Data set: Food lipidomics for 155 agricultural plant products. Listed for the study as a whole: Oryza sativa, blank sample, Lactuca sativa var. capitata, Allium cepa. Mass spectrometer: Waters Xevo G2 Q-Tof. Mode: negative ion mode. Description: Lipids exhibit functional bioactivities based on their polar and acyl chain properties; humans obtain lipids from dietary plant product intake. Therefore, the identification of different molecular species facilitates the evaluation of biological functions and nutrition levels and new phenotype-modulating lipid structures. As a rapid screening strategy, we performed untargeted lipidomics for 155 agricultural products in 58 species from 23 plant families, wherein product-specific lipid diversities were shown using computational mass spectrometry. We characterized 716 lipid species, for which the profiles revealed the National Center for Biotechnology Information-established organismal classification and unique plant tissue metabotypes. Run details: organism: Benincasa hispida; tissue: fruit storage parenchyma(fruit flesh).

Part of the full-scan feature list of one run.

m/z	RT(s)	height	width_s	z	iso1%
125.878	46	2.3e2	2	-	-
161.851	46	2.3e2	2	-	-
121.042	47	2.2e2	4	-	-
320.714	47	3.8e2	6	-	-
210.947	47	3.3e2	2	-	-
132.867	47	2.6e2	4	-	-
293.173	47	4.8e2	3	-	-
252.999	47	1.8e2	2	-	-
339.919	47	1.7e2	2	-	-
137.034	48	1.9e2	2	-	-
243.905	48	1.9e2	1	-	-
341.917	48	1.7e2	3	-	-
303.934	48	2.9e2	2	-	-
134.864	48	1.6e2	3	-	-
255.823	49	5.4e2	6	-	-
106.039	49	1.9e2	2	-	-
261.894	49	5.0e2	3	-	-
184.950	49	1.9e2	2	-	-
168.890	50	2.4e2	3	-	-
210.952	50	5.5e2	1	-	-
189.859	50	3.4e2	5	-	-
243.896	50	5.4e2	1	-	-
146.940	50	2.2e2	4	-	-
162.840	51	4.8e2	6	-	-
142.884	51	2.1e2	4	-	-
299.860	51	4.1e2	4	-	-
127.868	51	2.0e2	3	-	-
168.886	52	2.5e2	3	-	-
161.855	53	1.7e2	3	-	-
182.837	53	1.7e2	4	-	-
320.716	53	2.6e2	2	-	-
134.989	53	2.1e2	2	-	-
119.028	53	1.8e2	3	-	-
137.011	53	2.7e2	1	-	-
168.890	53	2.2e2	2	-	-
210.953	54	3.9e2	3	-	-
132.869	54	3.2e2	2	-	-
341.046	54	2.3e2	2	-	-
134.036	54	2.2e2	3	-	-
243.896	54	3.6e2	2	-	-
142.882	55	4.9e2	1	-	-
160.845	55	3.2e2	1	-	-
137.008	56	3.6e2	1	-	-
322.712	56	3.0e2	4	-	-
206.972	56	3.0e2	3	-	-
123.057	56	2.7e2	4	-	-
125.875	56	2.5e2	2	-	-
177.907	56	1.7e2	2	-	-
255.824	56	4.5e2	2	-	-
144.877	56	2.4e2	2	-	-
265.153	56	2.1e2	2	-	-
107.024	56	3.2e2	2	-	-
102.949	56	2.8e2	2	-	-
223.846	56	1.8e2	2	-	-
195.812	57	5.4e2	3	-	-
130.040	57	3.2e2	1	-	-
134.866	57	2.8e2	1	-	-
195.906	57	1.9e2	4	-	-
256.963	57	1.6e2	3	-	-
214.880	57	2.8e2	2	-	-
123.058	57	1.6e2	1	-	-
144.886	58	2.2e2	2	-	-
162.838	58	2.9e2	2	-	-
137.011	58	2.0e2	1	-	-
141.867	58	2.1e2	3	-	-
187.862	58	4.2e2	6	-	-
305.937	58	2.8e2	2	-	-
263.891	59	2.0e2	5	-	-
206.972	59	2.5e2	5	-	-
214.884	59	1.7e2	2	-	-
257.824	59	5.0e2	3	-	-
299.870	59	2.6e2	2	-	-
189.861	60	3.2e2	3	-	-
106.042	60	2.6e2	1	-	-
257.819	60	4.4e2	2	-	-
261.900	60	4.2e2	3	-	-
297.872	60	2.3e2	4	-	-
341.919	60	1.8e2	2	-	-
223.846	60	2.3e2	2	-	-
265.149	60	3.2e2	1	-	-
134.037	60	2.4e2	4	-	-
134.866	60	2.2e2	2	-	-
106.046	60	1.8e2	3	-	-
178.979	61	3.4e2	4	-	-
168.891	61	2.4e2	3	-	-
162.839	62	4.8e2	3	-	-
303.944	62	3.7e2	3	-	-
148.052	62	2.7e2	2	-	-
341.039	62	2.4e2	3	-	-
299.002	62	1.8e2	4	-	-
137.009	62	2.4e2	5	-	-
144.879	63	2.8e2	2	-	-
220.846	63	1.7e2	2	-	-
210.951	63	4.0e2	2	-	-
181.841	63	1.6e2	2	-	-
160.843	63	4.9e2	10	-	-
261.891	63	4.1e2	3	-	-
119.028	63	1.8e2	4	-	-
341.046	63	1.9e2	2	-	-
324.713	64	2.4e2	5	-	-
